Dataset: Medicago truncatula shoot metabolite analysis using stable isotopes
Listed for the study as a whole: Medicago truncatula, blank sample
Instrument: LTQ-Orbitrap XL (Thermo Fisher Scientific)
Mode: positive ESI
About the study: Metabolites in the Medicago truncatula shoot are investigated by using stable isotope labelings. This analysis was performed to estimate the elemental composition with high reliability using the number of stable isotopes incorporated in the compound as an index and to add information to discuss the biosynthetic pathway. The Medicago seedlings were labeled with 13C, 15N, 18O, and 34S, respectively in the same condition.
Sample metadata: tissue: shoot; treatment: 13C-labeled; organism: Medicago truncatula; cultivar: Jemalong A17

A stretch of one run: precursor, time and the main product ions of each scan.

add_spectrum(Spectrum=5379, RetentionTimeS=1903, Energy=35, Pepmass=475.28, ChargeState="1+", mz=[254.98, 256.05, 310.05, 310.93, 333.02, 334.13, 351.14, 352.09, 368.92, 369.87], intensity=[45.5, 45.1, 78.6, 59.0, 41.3, 48.7, 71.4, 89.6, 100.0, 92.4])

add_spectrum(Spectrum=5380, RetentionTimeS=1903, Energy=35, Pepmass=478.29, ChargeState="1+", mz=[239.19, 257.17, 290.20, 310.94, 311.95, 335.14, 352.09, 353.14, 370.07, 370.97], intensity=[39.1, 59.0, 45.1, 66.4, 68.7, 48.6, 39.7, 100.0, 50.6, 85.2])

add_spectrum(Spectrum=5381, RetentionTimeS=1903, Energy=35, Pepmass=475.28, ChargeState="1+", mz=[237.21, 253.88, 254.98, 309.06, 309.90, 333.01, 350.49, 351.14, 367.91, 368.83], intensity=[29.3, 26.8, 58.2, 25.9, 58.8, 55.2, 18.0, 100.0, 19.3, 92.2])

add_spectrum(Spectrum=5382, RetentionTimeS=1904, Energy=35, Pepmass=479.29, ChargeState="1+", mz=[258.10, 291.17, 312.17, 312.98, 336.09, 353.29, 354.11, 370.96, 371.90, 421.37], intensity=[46.5, 100.0, 57.9, 56.1, 47.1, 48.3, 92.7, 44.4, 97.8, 59.8])

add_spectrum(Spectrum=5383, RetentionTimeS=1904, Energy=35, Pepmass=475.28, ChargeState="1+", mz=[205.13, 236.14, 252.88, 254.18, 308.03, 308.92, 314.19, 332.26, 350.12, 367.88], intensity=[11.6, 36.7, 10.1, 38.3, 20.8, 62.0, 18.1, 51.2, 100.0, 91.7])

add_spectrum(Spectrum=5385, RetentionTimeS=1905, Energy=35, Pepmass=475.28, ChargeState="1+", mz=[254.98, 256.07, 309.40, 310.07, 310.93, 334.08, 351.28, 352.14, 368.97, 369.85], intensity=[59.8, 47.4, 48.9, 62.8, 77.6, 45.3, 100.0, 92.1, 87.4, 96.9])

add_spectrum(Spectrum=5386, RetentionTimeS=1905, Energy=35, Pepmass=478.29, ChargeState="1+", mz=[239.13, 257.08, 290.02, 311.33, 312.04, 335.13, 352.24, 353.25, 370.16, 370.95], intensity=[34.2, 46.0, 31.1, 41.1, 42.7, 48.5, 34.8, 100.0, 42.2, 74.7])

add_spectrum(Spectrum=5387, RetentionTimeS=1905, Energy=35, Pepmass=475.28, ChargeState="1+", mz=[237.07, 254.09, 255.03, 309.07, 309.98, 333.20, 350.05, 351.10, 368.25, 368.96], intensity=[34.3, 21.1, 39.8, 29.8, 58.3, 43.9, 17.9, 100.0, 36.1, 83.3])

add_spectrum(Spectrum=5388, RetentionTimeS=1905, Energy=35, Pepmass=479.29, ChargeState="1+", mz=[258.09, 291.21, 312.07, 313.02, 336.12, 353.30, 354.18, 370.89, 371.88, 421.40], intensity=[49.5, 100.0, 53.9, 63.3, 41.3, 47.3, 97.2, 48.0, 96.7, 67.9])

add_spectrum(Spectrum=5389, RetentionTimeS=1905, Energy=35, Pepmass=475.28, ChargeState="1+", mz=[236.19, 252.94, 254.02, 287.22, 308.25, 309.02, 332.22, 350.06, 367.30, 368.04], intensity=[28.3, 16.6, 47.6, 12.6, 27.9, 50.8, 41.8, 100.0, 19.5, 65.3])

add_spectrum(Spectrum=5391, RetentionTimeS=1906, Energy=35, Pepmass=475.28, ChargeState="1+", mz=[255.08, 256.12, 309.22, 310.13, 310.94, 333.18, 351.12, 352.15, 368.92, 369.84], intensity=[39.0, 39.5, 37.2, 64.5, 61.6, 36.2, 73.2, 100.0, 85.1, 88.1])

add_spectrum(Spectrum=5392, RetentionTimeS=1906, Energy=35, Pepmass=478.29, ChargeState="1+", mz=[239.18, 257.13, 290.19, 311.11, 311.97, 335.06, 352.08, 353.11, 370.01, 370.98], intensity=[31.9, 42.5, 36.5, 47.3, 61.2, 44.0, 31.3, 100.0, 39.9, 91.7])

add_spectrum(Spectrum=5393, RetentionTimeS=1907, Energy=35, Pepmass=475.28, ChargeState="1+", mz=[237.14, 254.10, 255.10, 309.19, 310.04, 315.26, 333.14, 351.17, 367.91, 368.89], intensity=[32.2, 14.4, 47.1, 31.8, 60.7, 18.4, 55.1, 100.0, 17.3, 87.5])

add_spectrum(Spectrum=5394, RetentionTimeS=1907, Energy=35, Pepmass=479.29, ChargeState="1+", mz=[257.00, 258.10, 291.24, 312.02, 312.89, 353.02, 354.16, 370.81, 371.95, 421.34], intensity=[41.9, 44.4, 100.0, 64.4, 57.4, 96.4, 77.9, 99.9, 87.3, 50.9])

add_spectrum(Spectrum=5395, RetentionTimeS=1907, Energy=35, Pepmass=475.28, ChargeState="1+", mz=[236.10, 254.11, 308.19, 308.93, 314.17, 332.11, 350.16, 367.26, 367.95, 457.58], intensity=[37.4, 47.4, 24.9, 67.5, 24.4, 43.2, 100.0, 27.9, 93.3, 19.4])

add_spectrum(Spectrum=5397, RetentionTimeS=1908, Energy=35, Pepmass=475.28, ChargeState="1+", mz=[255.24, 309.24, 310.02, 311.01, 333.17, 334.09, 351.14, 352.09, 368.91, 369.90], intensity=[43.6, 37.0, 59.2, 60.9, 39.2, 37.9, 80.7, 100.0, 94.6, 81.8])

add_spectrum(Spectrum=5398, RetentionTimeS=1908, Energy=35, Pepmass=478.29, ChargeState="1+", mz=[239.13, 257.09, 290.17, 310.97, 311.94, 335.19, 352.31, 353.12, 369.81, 370.86], intensity=[37.5, 50.4, 36.5, 63.6, 70.4, 51.4, 54.6, 94.0, 40.1, 100.0])

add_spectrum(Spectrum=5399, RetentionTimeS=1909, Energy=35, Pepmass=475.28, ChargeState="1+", mz=[237.14, 254.02, 255.09, 288.15, 309.07, 309.98, 333.16, 351.08, 368.09, 368.91], intensity=[32.2, 25.0, 44.4, 23.9, 32.1, 53.0, 41.3, 100.0, 29.5, 75.0])

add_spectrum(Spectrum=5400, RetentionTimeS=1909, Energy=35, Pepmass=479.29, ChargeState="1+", mz=[258.11, 291.24, 312.07, 312.93, 336.12, 353.19, 354.09, 370.81, 371.92, 421.32], intensity=[40.2, 76.6, 33.5, 41.8, 42.0, 32.3, 100.0, 35.9, 96.0, 52.1])

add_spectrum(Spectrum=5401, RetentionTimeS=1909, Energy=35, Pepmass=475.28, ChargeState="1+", mz=[236.10, 253.23, 254.08, 287.13, 308.42, 309.07, 314.17, 331.96, 350.00, 367.80], intensity=[28.9, 17.0, 47.3, 16.7, 48.2, 27.9, 13.2, 43.6, 100.0, 88.8])

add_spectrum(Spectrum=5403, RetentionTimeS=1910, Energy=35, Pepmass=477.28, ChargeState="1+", mz=[255.01, 256.13, 310.05, 310.93, 333.09, 334.08, 351.10, 352.13, 369.11, 369.99], intensity=[48.0, 46.6, 77.6, 64.7, 34.8, 40.0, 85.4, 87.7, 100.0, 72.8])

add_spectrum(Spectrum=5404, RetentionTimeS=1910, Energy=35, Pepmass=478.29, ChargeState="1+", mz=[239.14, 257.12, 290.10, 311.06, 311.95, 335.06, 352.32, 353.25, 369.83, 370.88], intensity=[33.8, 53.0, 48.0, 37.6, 65.2, 42.7, 30.0, 100.0, 32.5, 93.8])

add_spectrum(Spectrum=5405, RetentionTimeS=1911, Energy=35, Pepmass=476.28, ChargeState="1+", mz=[236.87, 254.01, 255.08, 309.05, 309.94, 315.17, 333.23, 350.54, 351.19, 369.05], intensity=[50.0, 19.7, 42.7, 37.0, 57.6, 28.2, 47.7, 23.4, 96.2, 100.0])

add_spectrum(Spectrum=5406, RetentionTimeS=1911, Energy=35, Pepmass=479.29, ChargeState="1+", mz=[257.11, 258.11, 291.24, 312.20, 313.00, 336.20, 354.12, 370.98, 371.99, 421.39], intensity=[34.3, 54.4, 78.8, 49.7, 51.6, 64.9, 100.0, 49.1, 73.9, 59.2])

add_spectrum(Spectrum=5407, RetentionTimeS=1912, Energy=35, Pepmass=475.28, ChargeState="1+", mz=[236.21, 253.12, 254.09, 308.14, 308.96, 332.07, 349.31, 350.18, 367.95, 457.22], intensity=[41.4, 18.5, 46.2, 32.4, 56.0, 32.9, 14.1, 100.0, 75.0, 26.1])

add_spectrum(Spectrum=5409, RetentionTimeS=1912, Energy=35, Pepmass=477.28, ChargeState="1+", mz=[255.03, 256.06, 309.22, 310.16, 311.02, 334.06, 351.05, 352.11, 368.92, 369.91], intensity=[32.2, 42.5, 33.6, 66.0, 46.1, 37.5, 72.0, 100.0, 93.8, 90.9])

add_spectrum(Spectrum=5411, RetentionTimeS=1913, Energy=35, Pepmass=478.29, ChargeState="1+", mz=[239.16, 257.16, 290.16, 311.05, 312.05, 334.96, 353.09, 369.99, 370.91, 460.49], intensity=[28.9, 28.3, 25.8, 32.3, 39.1, 40.9, 100.0, 18.5, 73.9, 23.0])

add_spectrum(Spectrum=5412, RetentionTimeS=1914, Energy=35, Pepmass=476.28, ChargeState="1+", mz=[237.04, 254.29, 255.09, 309.30, 310.02, 333.13, 351.28, 368.79, 395.03, 458.39], intensity=[37.8, 26.6, 56.5, 47.4, 60.9, 54.7, 100.0, 94.0, 31.8, 62.7])

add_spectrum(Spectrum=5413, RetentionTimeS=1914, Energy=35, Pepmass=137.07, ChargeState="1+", mz=[81.07, 89.98, 91.10, 95.06, 109.10, 118.89, 120.00], intensity=[4.4, 100.0, 3.9, 6.8, 3.4, 4.4, 7.9])

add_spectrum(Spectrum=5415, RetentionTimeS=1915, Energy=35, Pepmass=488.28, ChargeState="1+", mz=[216.97, 383.87, 437.02, 446.44, 453.43, 454.04, 455.00, 471.33, 472.00, 472.94], intensity=[16.4, 9.2, 7.0, 7.4, 16.3, 55.3, 53.6, 31.7, 100.0, 58.3])

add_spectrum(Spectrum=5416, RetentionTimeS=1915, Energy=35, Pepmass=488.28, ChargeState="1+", mz=[216.95, 365.66, 366.27, 384.02, 444.39, 445.51, 453.08, 454.04, 471.18, 471.99], intensity=[19.6, 6.2, 6.4, 7.5, 16.9, 6.1, 12.9, 90.1, 35.6, 100.0])

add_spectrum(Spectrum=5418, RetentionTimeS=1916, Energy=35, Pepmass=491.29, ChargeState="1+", mz=[216.98, 403.30, 404.35, 445.33, 446.40, 447.40, 448.33, 455.93, 473.02, 473.90], intensity=[15.5, 13.9, 13.8, 15.0, 100.0, 60.7, 12.3, 98.7, 35.3, 85.7])

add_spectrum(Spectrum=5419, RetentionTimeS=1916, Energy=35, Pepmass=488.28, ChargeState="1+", mz=[217.09, 365.03, 383.11, 425.22, 434.88, 443.33, 452.12, 452.97, 469.87, 470.85], intensity=[11.7, 10.4, 9.5, 8.6, 8.5, 10.7, 11.8, 66.5, 14.8, 100.0])

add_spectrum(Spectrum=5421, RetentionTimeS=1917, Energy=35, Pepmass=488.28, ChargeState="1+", mz=[216.96, 384.07, 435.95, 446.37, 453.33, 454.04, 454.96, 471.24, 471.89, 472.89], intensity=[14.3, 7.8, 7.7, 9.1, 11.4, 56.1, 47.9, 16.2, 100.0, 68.2])

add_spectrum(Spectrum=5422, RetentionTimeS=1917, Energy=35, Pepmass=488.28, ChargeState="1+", mz=[216.90, 238.12, 383.61, 436.00, 444.30, 445.36, 453.28, 453.93, 470.91, 471.82], intensity=[16.7, 8.3, 11.6, 13.4, 15.2, 12.2, 13.8, 70.6, 20.8, 100.0])

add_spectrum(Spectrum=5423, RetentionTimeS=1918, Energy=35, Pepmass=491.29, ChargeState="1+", mz=[383.00, 403.25, 445.45, 446.35, 447.35, 448.24, 455.37, 456.16, 473.30, 474.06], intensity=[10.8, 16.2, 21.3, 100.0, 66.9, 10.2, 24.5, 44.1, 42.8, 55.5])

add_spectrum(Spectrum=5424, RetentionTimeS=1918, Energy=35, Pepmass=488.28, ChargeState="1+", mz=[216.88, 237.04, 382.77, 425.39, 434.87, 452.04, 452.87, 469.50, 470.15, 470.89], intensity=[19.8, 6.9, 12.1, 7.4, 9.6, 13.9, 87.1, 12.6, 9.4, 100.0])

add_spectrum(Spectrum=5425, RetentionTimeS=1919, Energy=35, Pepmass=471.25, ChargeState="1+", mz=[234.12, 251.80, 364.25, 375.25, 385.39, 389.36, 391.33, 409.38, 427.35, 455.10], intensity=[14.6, 16.1, 12.4, 14.1, 16.3, 34.6, 12.0, 12.6, 38.8, 100.0])

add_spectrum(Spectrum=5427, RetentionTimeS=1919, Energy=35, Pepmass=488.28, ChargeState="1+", mz=[216.94, 384.03, 435.83, 446.38, 453.43, 454.04, 454.99, 471.16, 471.91, 472.87], intensity=[11.2, 9.8, 6.8, 8.6, 13.4, 44.1, 43.2, 18.5, 100.0, 56.0])

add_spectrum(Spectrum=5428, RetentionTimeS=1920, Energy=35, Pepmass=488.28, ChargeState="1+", mz=[217.08, 256.06, 383.76, 443.14, 444.31, 445.31, 452.87, 453.96, 470.98, 471.99], intensity=[8.7, 6.0, 14.9, 7.2, 13.5, 9.8, 14.4, 82.6, 37.9, 100.0])

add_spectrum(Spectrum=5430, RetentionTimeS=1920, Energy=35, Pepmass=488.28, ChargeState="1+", mz=[216.83, 365.19, 383.13, 434.86, 443.30, 444.43, 452.07, 452.91, 470.19, 470.94], intensity=[15.0, 9.4, 9.8, 10.9, 9.4, 13.7, 14.0, 91.9, 53.1, 100.0])

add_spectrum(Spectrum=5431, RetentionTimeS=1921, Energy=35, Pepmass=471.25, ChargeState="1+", mz=[268.18, 384.85, 389.20, 392.47, 408.90, 410.16, 427.20, 437.56, 454.61, 455.39], intensity=[12.4, 11.0, 16.9, 10.2, 27.7, 10.4, 27.6, 15.8, 37.0, 100.0])

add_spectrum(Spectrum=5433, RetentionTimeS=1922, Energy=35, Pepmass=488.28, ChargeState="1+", mz=[216.96, 383.94, 384.92, 445.42, 446.37, 453.90, 454.98, 471.14, 471.91, 472.87], intensity=[12.1, 6.3, 5.6, 6.4, 6.8, 53.9, 45.0, 11.8, 100.0, 64.0])

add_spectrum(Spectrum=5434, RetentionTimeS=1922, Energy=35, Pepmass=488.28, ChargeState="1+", mz=[217.03, 238.12, 383.90, 436.07, 444.39, 445.35, 453.44, 454.09, 470.99, 471.80], intensity=[12.6, 9.6, 14.3, 9.5, 18.2, 9.8, 23.6, 65.5, 17.1, 100.0])

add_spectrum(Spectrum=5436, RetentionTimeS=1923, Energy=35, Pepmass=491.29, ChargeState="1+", mz=[217.07, 368.02, 403.37, 445.49, 446.49, 447.40, 448.37, 455.91, 473.15, 473.88], intensity=[14.4, 11.8, 10.8, 16.5, 69.8, 61.2, 17.3, 100.0, 53.7, 69.2])

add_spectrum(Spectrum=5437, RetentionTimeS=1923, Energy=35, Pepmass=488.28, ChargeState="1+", mz=[217.01, 236.96, 365.01, 382.22, 424.99, 435.24, 452.33, 453.06, 470.15, 470.84], intensity=[12.0, 8.7, 10.6, 11.3, 16.9, 7.7, 21.8, 61.2, 41.2, 100.0])

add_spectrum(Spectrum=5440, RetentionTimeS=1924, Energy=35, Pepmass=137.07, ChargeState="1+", mz=[81.06, 89.99, 91.01, 95.04, 108.97, 118.96, 119.98], intensity=[4.3, 100.0, 2.8, 7.0, 2.9, 3.9, 7.0])

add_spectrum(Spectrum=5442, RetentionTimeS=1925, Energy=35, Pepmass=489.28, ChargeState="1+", mz=[319.33, 425.01, 426.24, 436.12, 443.26, 444.26, 453.51, 454.15, 471.41, 472.24], intensity=[10.5, 11.3, 12.3, 9.9, 10.7, 19.5, 13.5, 47.9, 100.0, 30.4])

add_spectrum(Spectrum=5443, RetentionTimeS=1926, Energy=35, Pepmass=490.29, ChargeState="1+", mz=[255.10, 366.55, 383.30, 409.21, 427.24, 436.89, 445.32, 455.01, 471.31, 472.65], intensity=[8.8, 9.0, 9.4, 10.6, 21.4, 15.0, 28.7, 79.4, 11.6, 100.0])

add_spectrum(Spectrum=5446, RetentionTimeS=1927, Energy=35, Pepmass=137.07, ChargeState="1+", mz=[81.06, 89.99, 91.03, 95.01, 109.10, 118.91, 120.07], intensity=[3.4, 100.0, 3.3, 7.5, 3.5, 4.5, 6.9])

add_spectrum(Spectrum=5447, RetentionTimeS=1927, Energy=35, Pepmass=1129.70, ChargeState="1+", mz=[520.22, 622.07, 689.78, 958.52, 994.96, 1007.76, 1013.74, 1040.86, 1086.56, 1113.85], intensity=[25.0, 56.8, 33.1, 37.0, 28.2, 48.4, 100.0, 35.4, 27.8, 28.2])

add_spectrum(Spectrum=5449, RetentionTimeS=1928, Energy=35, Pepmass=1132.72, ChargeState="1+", mz=[487.47, 683.67, 823.34, 910.02, 970.68, 978.96, 1046.23, 1093.97, 1100.88, 1115.80], intensity=[100.0, 59.6, 52.7, 68.7, 47.8, 55.1, 73.9, 61.6, 52.5, 68.7])

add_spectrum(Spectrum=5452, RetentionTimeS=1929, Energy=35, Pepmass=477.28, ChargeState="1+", mz=[204.98, 238.23, 256.03, 310.24, 311.10, 334.25, 352.00, 369.88, 419.21, 459.48], intensity=[39.2, 55.7, 27.0, 48.0, 23.8, 20.2, 100.0, 55.1, 24.6, 52.9])

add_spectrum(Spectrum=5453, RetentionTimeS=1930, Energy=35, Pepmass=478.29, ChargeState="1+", mz=[204.67, 239.18, 256.56, 311.27, 353.22, 370.86, 387.20, 419.44, 420.41, 460.40], intensity=[49.4, 91.6, 45.5, 55.4, 84.3, 76.2, 47.2, 100.0, 91.4, 92.8])

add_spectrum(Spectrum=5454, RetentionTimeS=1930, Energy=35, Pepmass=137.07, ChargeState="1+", mz=[81.03, 89.98, 91.04, 95.00, 108.99, 116.15, 118.92, 120.06], intensity=[4.5, 100.0, 3.3, 6.4, 2.7, 1.3, 4.1, 7.1])

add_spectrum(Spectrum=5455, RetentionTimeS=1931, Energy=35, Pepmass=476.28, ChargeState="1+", mz=[204.77, 237.14, 255.10, 309.14, 310.07, 351.16, 368.97, 384.84, 413.26, 458.50], intensity=[63.7, 92.9, 58.5, 64.4, 60.4, 95.6, 100.0, 45.9, 97.9, 97.5])

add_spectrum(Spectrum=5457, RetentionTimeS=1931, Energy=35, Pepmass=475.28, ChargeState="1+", mz=[204.98, 237.07, 238.13, 309.18, 310.20, 351.05, 352.23, 368.23, 369.00, 369.89], intensity=[100.0, 50.3, 41.0, 58.9, 73.2, 81.9, 70.0, 50.9, 59.2, 68.5])

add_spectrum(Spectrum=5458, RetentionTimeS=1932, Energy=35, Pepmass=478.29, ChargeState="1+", mz=[204.77, 239.13, 257.19, 311.05, 352.64, 353.33, 370.45, 419.35, 420.35, 460.22], intensity=[39.1, 29.7, 22.9, 45.8, 22.9, 28.1, 41.7, 27.7, 100.0, 47.1])

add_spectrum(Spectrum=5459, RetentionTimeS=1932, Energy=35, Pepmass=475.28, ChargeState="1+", mz=[204.74, 237.17, 255.23, 309.21, 310.18, 351.25, 369.03, 385.28, 413.06, 458.12], intensity=[75.2, 59.4, 54.8, 43.3, 45.3, 93.0, 100.0, 50.8, 43.6, 62.5])

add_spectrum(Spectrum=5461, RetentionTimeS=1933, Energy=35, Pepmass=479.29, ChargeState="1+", mz=[204.72, 240.10, 312.08, 347.21, 354.22, 371.89, 391.41, 419.47, 421.38, 461.19], intensity=[20.6, 14.7, 18.5, 21.3, 25.4, 18.3, 13.0, 13.6, 100.0, 60.4])
